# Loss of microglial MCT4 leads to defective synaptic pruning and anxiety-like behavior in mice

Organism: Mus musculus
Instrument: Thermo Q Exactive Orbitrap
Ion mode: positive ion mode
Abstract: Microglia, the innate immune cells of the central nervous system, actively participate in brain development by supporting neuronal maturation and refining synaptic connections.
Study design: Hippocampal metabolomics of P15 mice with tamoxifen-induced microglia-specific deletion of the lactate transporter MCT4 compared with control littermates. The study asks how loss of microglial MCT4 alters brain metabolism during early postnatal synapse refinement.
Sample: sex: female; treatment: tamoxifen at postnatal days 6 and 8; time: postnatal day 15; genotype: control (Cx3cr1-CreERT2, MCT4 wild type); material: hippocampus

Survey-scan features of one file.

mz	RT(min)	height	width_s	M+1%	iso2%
159.968	3.36	1.7e3	9	-	-
132.033	3.36	1.7e3	3	-	-
65.019	3.37	5.0e3	22	-	-
132.987	3.37	3.5e3	13	-	-
229.137	3.37	2.3e3	18	-	-
96.922	3.37	2.1e3	6	-	-
80.948	3.38	4.9e4	11	-	-
816.548	3.38	5.8e3	9	-	-
218.920	3.38	4.0e3	11	-	-
81.393	3.38	3.7e3	5	-	-
144.971	3.38	3.3e3	8	-	-
824.537	3.38	3.0e3	5	-	-
90.177	3.38	2.2e3	10	-	-
284.910	3.38	2.2e3	4	-	-
726.544	3.38	1.8e3	4	-	-
791.540	3.38	7.8e3	16	-	-
819.069	3.38	5.8e3	8	-	-
821.529	3.38	5.4e3	5	-	-
874.553	3.38	2.4e3	5	-	-
216.923	3.39	1.1e4	10	-	-
610.185	3.39	4.9e3	13	-	-
256.152	3.39	4.3e3	11	-	-
156.042	3.39	2.6e3	13	-	-
224.128	3.39	2.3e3	24	-	-
867.533	3.39	2.1e3	3	-	-
69.045	3.40	2.6e5	3	-	-
90.977	3.40	1.9e5	11	-	-
226.952	3.40	5.6e4	10	4	-
362.927	3.40	3.9e3	7	-	-
123.972	3.40	3.1e3	10	-	-
344.262	3.40	2.3e3	4	-	-
140.082	3.41	3.1e4	3	-	-
179.093	3.41	2.0e4	3	-	-
294.939	3.41	7.0e3	8	-	-
120.056	3.41	6.9e3	2	-	-
127.087	3.41	4.9e3	8	-	-
805.054	3.41	3.4e3	8	-	-
810.092	3.41	3.0e3	10	-	-
841.528	3.41	2.1e3	5	-	-
132.056	3.41	1.9e3	9	-	-
817.558	3.43	4.1e3	25	79	-
897.543	3.43	2.1e3	7	-	-
732.608	3.43	2.1e3	4	-	-
69.045	3.44	3.5e5	3	-	-
153.139	3.44	3.0e5	6	-	-
90.977	3.44	1.9e5	3	1	-
150.128	3.44	8.7e4	8	-	-
158.964	3.44	6.3e4	9	-	-
122.925	3.44	5.0e4	2	-	-
86.096	3.44	4.9e4	2	-	-
74.071	3.44	4.6e4	2	-	-
79.990	3.44	4.4e4	3	-	-
483.076	3.44	2.7e4	4	36	29
144.977	3.44	2.5e4	8	-	-
106.951	3.44	1.8e4	2	-	-
467.102	3.44	1.2e4	4	33	21
230.248	3.44	1.0e4	12	21	-
124.923	3.44	8.6e3	3	-	-
190.912	3.44	7.9e3	7	-	-
206.886	3.44	7.4e3	6	-	-
820.581	3.44	5.6e3	9	73	-
148.936	3.44	5.3e3	10	-	-
84.911	3.44	4.8e3	7	-	-
840.525	3.44	4.4e3	9	-	-
852.562	3.44	4.0e3	11	-	-
426.822	3.44	3.6e3	23	-	-
276.872	3.44	3.1e3	18	-	-
148.097	3.44	1.8e3	7	-	-
88.068	3.44	1.8e3	7	-	-
149.107	3.44	1.7e3	11	-	-
817.056	3.44	2.2e3	11	-	-
89.617	3.45	3.0e3	4	-	-
342.861	3.45	2.4e3	5	-	-
940.528	3.45	2.2e3	10	-	-
370.277	3.45	1.9e3	3	-	-
145.986	3.46	1.2e5	9	-	-
105.954	3.46	4.6e4	6	-	-
848.556	3.46	1.1e4	3	-	-
800.545	3.46	7.4e3	3	-	-
258.900	3.46	6.6e3	8	-	-
381.352	3.46	6.3e3	3	-	-
700.490	3.46	2.7e3	10	-	-
519.326	3.46	2.4e3	12	-	-
901.573	3.46	2.4e3	18	-	-
332.332	3.46	2.1e3	9	-	-
125.083	3.46	2.1e3	11	-	-
83.836	3.46	2.1e3	12	-	-
769.592	3.46	2.1e3	13	-	-
718.574	3.46	2.0e3	5	-	-
284.910	3.46	1.8e3	3	-	-
90.091	3.47	2.0e3	15	-	-
90.977	3.48	1.6e5	5	-	-
150.932	3.48	2.1e3	10	-	-
103.955	3.49	1.1e5	7	3	42
86.096	3.49	6.2e4	2	-	-
104.107	3.49	5.6e4	3	-	-
74.071	3.49	2.1e4	3	-	-
102.091	3.49	1.4e4	2	-	-
147.978	3.49	1.3e4	7	-	-
106.951	3.49	9.8e3	2	-	-
105.039	3.49	5.3e3	5	-	-
164.144	3.49	5.2e3	14	-	-
153.136	3.49	4.4e3	22	-	-
859.602	3.49	2.9e3	13	-	-
70.065	3.49	2.8e3	5	-	-
778.536	3.49	2.2e3	7	-	-
82.048	3.49	2.2e3	3	-	-
747.573	3.49	2.1e3	14	-	-
754.568	3.49	1.9e3	6	-	-
302.306	3.49	1.9e3	10	-	-
156.042	3.49	1.9e3	6	-	-
89.507	3.49	1.8e3	9	-	-
102.034	3.49	1.7e3	6	-	-
145.980	3.50	2.2e4	11	-	-
819.574	3.50	6.6e3	14	-	-
121.966	3.50	5.2e3	7	-	-
550.629	3.50	4.2e3	6	-	-
372.233	3.50	3.0e3	6	-	-
177.147	3.50	2.9e3	20	-	-
747.609	3.50	2.4e3	17	-	-
71.061	3.50	2.0e3	7	-	-
74.097	3.51	4.8e4	5	-	-
85.040	3.51	1.7e4	5	-	-
83.063	3.51	9.8e3	5	-	-
99.055	3.51	7.7e3	2	-	-
779.543	3.51	3.4e3	10	-	-
147.978	3.52	8.9e3	4	-	-
146.989	3.52	5.0e3	3	-	-
89.393	3.52	2.9e3	5	-	-
90.176	3.52	1.9e3	3	-	-
153.139	3.53	3.1e5	11	-	-
69.045	3.53	2.8e5	5	-	-
90.977	3.53	1.1e5	3	-	-
103.955	3.53	9.4e4	2	-	-
799.545	3.53	1.6e4	16	-	-
290.847	3.53	7.7e3	2	-	-
100.112	3.53	7.2e3	15	-	-
854.567	3.53	6.9e3	16	-	-
81.393	3.53	4.5e3	6	-	-
90.065	3.53	4.2e3	8	-	-
611.186	3.53	3.3e3	22	56	-
89.617	3.53	2.9e3	3	-	-
87.398	3.53	2.4e3	19	-	-
81.617	3.53	2.3e3	4	-	-
756.046	3.53	2.3e3	17	-	-
381.330	3.53	2.3e3	16	-	-
84.284	3.53	1.9e3	6	-	-
229.137	3.53	1.9e3	5	-	-
742.536	3.55	2.0e3	5	-	-
397.325	3.56	2.4e3	39	-	-
89.393	3.56	2.2e3	3	-	-
130.098	3.56	2.1e3	18	-	-
254.191	3.56	2.1e3	8	-	-
91.980	3.56	1.9e3	10	-	-
393.298	3.56	3.4e4	2	28	-
371.316	3.56	6.5e3	2	-	-
366.373	3.60	1.8e3	4	-	-
132.102	3.60	1.7e3	3	-	-
81.045	3.61	1.6e5	2	4	-
113.071	3.61	1.0e5	5	-	-
99.055	3.61	5.5e4	4	-	-
98.071	3.61	1.6e4	3	-	-
71.061	3.61	1.3e4	4	-	-
120.056	3.61	7.9e3	2	-	-
72.045	3.61	7.1e3	2	-	-
110.071	3.61	5.7e3	5	-	-
149.083	3.61	4.1e3	4	-	-
87.055	3.61	2.6e3	4	-	-
84.044	3.62	4.7e4	39	8	-
79.990	3.62	2.9e4	4	-	-
84.057	3.62	9.4e3	3	-	-
81.988	3.62	3.5e3	8	-	-
117.110	3.62	2.9e3	4	-	-
84.731	3.62	1.8e3	6	-	-
822.094	3.62	1.7e3	4	-	-
86.097	3.62	3.4e4	5	-	-
144.988	3.62	1.2e4	7	-	-
401.342	3.62	6.0e3	3	-	-
103.006	3.62	4.2e3	18	-	-
90.065	3.62	4.2e3	4	-	-
388.306	3.62	3.4e3	9	-	-
781.054	3.62	3.3e3	6	-	-
766.536	3.62	3.3e3	4	-	-
780.046	3.62	2.6e3	10	-	-
798.091	3.62	2.6e3	9	-	-
153.133	3.62	1.8e3	3	-	-
140.082	3.63	4.6e4	4	-	-
84.284	3.63	2.6e3	6	-	-
494.810	3.63	2.4e3	8	-	-
81.505	3.63	2.2e3	10	-	-
167.093	3.63	1.9e3	7	-	-
69.045	3.64	2.6e5	5	-	-
81.045	3.64	1.5e5	2	4	-
103.955	3.64	7.0e4	6	-	-
100.063	3.64	5.6e4	5	-	-
85.040	3.64	5.0e4	4	-	-
798.542	3.64	2.8e4	3	55	-
122.925	3.64	2.7e4	4	-	-
179.093	3.64	1.6e4	4	-	-
85.076	3.64	1.3e4	4	-	-
274.873	3.64	1.1e4	4	-	-
258.900	3.64	8.3e3	3	-	-
87.062	3.64	6.7e3	3	-	-
546.354	3.64	6.6e3	2	-	-
81.393	3.64	6.0e3	7	-	-
770.061	3.64	5.9e3	11	-	-
190.912	3.64	5.3e3	4	-	-
771.515	3.64	4.7e3	3	-	-
89.617	3.64	3.8e3	2	-	-
155.155	3.64	3.8e3	3	-	-
75.055	3.64	3.7e3	5	-	-
426.823	3.64	3.7e3	7	-	-
342.861	3.64	3.4e3	5	-	-
510.784	3.64	3.3e3	3	-	-
611.186	3.64	3.3e3	7	-	-
358.835	3.64	3.0e3	11	-	-
137.071	3.64	2.9e3	7	-	-
136.049	3.64	2.8e3	7	-	-
81.617	3.64	2.7e3	8	-	-
87.398	3.64	2.5e3	4	-	-
84.731	3.64	2.4e3	7	-	-
226.159	3.64	2.3e3	17	-	-
302.306	3.64	2.3e3	9	-	-
99.092	3.64	2.2e3	7	-	-
84.067	3.64	2.2e3	11	-	-
859.602	3.64	2.0e3	5	-	-
171.094	3.64	1.9e3	9	-	-
116.071	3.64	1.7e3	8	-	-
111.039	3.64	1.7e3	10	-	-
919.545	3.65	1.8e3	8	-	-
90.978	3.65	1.7e3	4	-	-
109.022	3.67	2.0e3	10	-	-
156.043	3.67	1.9e3	7	-	-
104.107	3.68	5.7e4	6	-	-
821.530	3.68	6.3e3	3	-	-
772.581	3.68	5.8e3	10	-	-
849.560	3.68	4.5e3	9	-	-
838.630	3.68	4.1e3	10	-	-
89.617	3.68	3.5e3	6	-	-
84.284	3.68	2.8e3	3	-	-
81.505	3.68	2.6e3	5	-	-
442.796	3.68	2.6e3	6	-	-
779.578	3.68	2.2e3	5	-	-
89.729	3.68	2.1e3	7	-	-
867.533	3.68	2.0e3	4	-	-
786.092	3.68	1.9e3	5	-	-
125.083	3.68	1.7e3	3	-	-
550.629	3.69	4.3e3	6	-	-
132.035	3.69	2.4e3	7	-	-
230.140	3.69	2.3e3	20	-	-
144.114	3.69	2.0e3	4	-	-
140.011	3.69	1.9e3	5	-	-
90.091	3.69	1.6e3	3	-	-
84.064	3.70	5.5e4	3	-	-
74.071	3.70	2.4e4	7	-	-
69.046	3.70	3.8e3	4	-	-
718.539	3.70	3.0e3	16	-	-
793.053	3.70	3.0e3	17	-	-
833.084	3.70	2.4e3	9	-	-
331.340	3.70	2.2e3	9	-	-
784.076	3.71	5.8e3	26	-	-
105.111	3.71	2.9e3	8	-	-
198.128	3.71	2.1e3	8	-	-
798.542	3.72	3.8e4	6	51	16
338.342	3.72	3.2e4	3	24	-
820.526	3.72	1.6e4	4	-	-
274.873	3.72	1.0e4	4	-	-
770.511	3.72	9.2e3	3	-	-
752.559	3.72	9.0e3	6	46	16
342.337	3.72	8.6e3	2	-	-
844.526	3.72	8.2e3	2	31	-
359.241	3.72	7.2e3	2	-	-
375.215	3.72	7.1e3	2	-	-
772.526	3.72	5.8e3	4	54	-
846.541	3.72	5.6e3	8	-	-
290.847	3.72	5.4e3	5	-	-
866.528	3.72	4.5e3	7	-	-
796.525	3.72	4.2e3	5	61	-
206.886	3.72	3.8e3	4	-	-
345.284	3.72	3.6e3	6	-	-
354.319	3.72	3.4e3	3	-	-
824.558	3.72	3.0e3	4	-	-
81.617	3.72	2.5e3	7	-	-
551.632	3.72	2.4e3	7	-	-
457.278	3.72	1.7e3	3	-	-
744.047	3.72	1.7e3	5	-	-
153.139	3.73	2.8e5	5	-	-
242.284	3.73	1.0e4	9	16	-
354.285	3.73	6.3e3	26	-	-
837.620	3.73	5.2e3	6	-	-
324.244	3.73	4.0e3	7	-	-
778.573	3.73	3.9e3	4	-	-
810.092	3.73	3.3e3	12	-	-
369.429	3.73	3.1e3	32	-	-
821.590	3.73	3.1e3	13	84	-
90.177	3.73	2.9e3	6	-	-
87.398	3.73	2.7e3	3	-	-
234.170	3.73	2.5e3	28	-	-
861.618	3.73	2.4e3	4	-	-
612.183	3.73	2.2e3	8	-	-
757.054	3.73	2.1e3	5	-	-
146.972	3.73	2.1e3	8	-	-
814.630	3.73	1.7e3	8	-	-
89.729	3.73	1.7e3	3	-	-
81.045	3.74	1.5e5	2	-	-
98.071	3.74	9.1e3	3	-	-
758.063	3.74	6.3e3	6	-	-
74.071	3.75	1.6e4	2	-	-
110.522	3.75	3.1e3	5	-	-
747.575	3.75	2.0e3	5	-	-
764.599	3.75	1.8e3	9	-	-
771.577	3.76	2.0e4	10	66	-
795.575	3.76	1.3e4	6	-	-
807.070	3.76	1.1e4	2	-	-
797.086	3.76	9.7e3	17	-	-
806.062	3.76	6.7e3	6	-	-
785.086	3.76	5.6e3	6	-	-
750.543	3.76	5.2e3	4	-	-
89.617	3.76	4.8e3	2	-	-
813.613	3.76	4.7e3	4	-	-
86.949	3.76	4.5e3	6	-	-
679.511	3.76	4.3e3	4	-	-
731.543	3.76	4.2e3	6	-	-
781.053	3.76	4.1e3	2	-	-
89.841	3.76	4.0e3	6	-	-
84.284	3.76	3.7e3	4	-	-
81.505	3.76	3.5e3	3	-	-
859.602	3.76	3.5e3	3	-	-
766.536	3.76	2.9e3	4	-	-
747.609	3.76	2.6e3	6	-	-
810.602	3.78	4.2e5	2	50	-
108.081	3.78	3.4e5	2	-	-
806.569	3.78	2.9e5	1	57	-
808.584	3.78	2.9e5	1	43	-
496.340	3.78	2.8e5	7	-	-
88.076	3.78	2.8e5	2	-	-
734.569	3.78	2.7e5	2	36	-
148.112	3.78	2.5e5	3	-	-
786.601	3.78	2.5e5	1	42	-
758.570	3.78	2.5e5	1	49	-
118.086	3.78	2.5e5	2	-	-
95.060	3.78	2.4e5	9	-	-
804.552	3.78	2.4e5	2	-	-
754.537	3.78	2.3e5	1	-	-
524.371	3.78	2.3e5	6	-	-
832.584	3.78	1.8e5	2	66	-
65.019	3.78	1.6e5	2	-	-
706.538	3.78	1.5e5	2	45	-
780.553	3.78	1.2e5	2	-	-
123.092	3.78	1.2e5	1	-	-
828.552	3.78	9.7e4	1	-	-
546.353	3.78	7.2e4	1	-	-
250.972	3.79	4.0e5	1	-	-
354.879	3.79	3.5e5	2	-	-
76.076	3.79	2.8e5	1	-	-
97.076	3.79	2.4e5	1	-	-
87.092	3.79	1.4e5	1	-	-
112.519	3.79	5.0e5	1	-	-
99.013	3.79	4.5e5	2	-	-
161.995	3.79	4.1e5	3	-	-
433.819	3.79	3.9e5	3	-	-
179.025	3.79	3.7e5	2	-	-
219.033	3.79	3.4e5	2	-	-
165.114	3.79	2.2e5	1	-	-
505.749	3.79	2.2e5	3	-	-
407.259	3.79	1.7e5	2	-	-
230.248	3.79	1.2e5	1	-	-
246.861	3.80	4.3e5	3	-	-
288.891	3.80	3.9e5	3	-	-
359.818	3.80	3.5e5	3	-	-
100.967	3.80	3.4e5	3	-	-
132.957	3.80	3.2e5	3	-	-
249.860	3.80	2.9e5	2	-	-
68.495	3.80	2.6e5	1	-	-
96.972	3.80	2.3e5	2	-	-
96.960	3.80	5.0e5	2	-	-
190.957	3.80	4.7e5	2	-	-
100.513	3.80	4.1e5	1	-	-
188.979	3.80	3.8e5	3	-	-
311.946	3.80	3.8e5	2	-	-
289.889	3.80	3.1e5	3	-	-
409.255	3.80	2.7e5	2	-	-
405.824	3.80	2.6e5	3	-	-
143.959	3.80	2.5e5	3	-	-
335.909	3.80	2.1e5	2	-	-
82.537	3.80	1.8e5	2	-	-
72.937	3.81	5.3e5	3	-	-
461.871	3.81	5.2e5	2	-	-
188.958	3.81	4.9e5	2	-	-
285.893	3.81	4.5e5	2	-	-
178.026	3.81	4.1e5	4	-	-
114.558	3.81	4.1e5	3	-	-
90.005	3.81	4.1e5	2	-	-
274.914	3.81	4.0e5	3	-	-
480.721	3.81	4.0e5	3	-	-
332.911	3.81	3.9e5	2	-	-
98.961	3.81	3.8e5	4	-	-
169.006	3.81	3.8e5	5	-	-
134.530	3.81	3.7e5	1	-	-
94.547	3.81	3.4e5	3	-	-
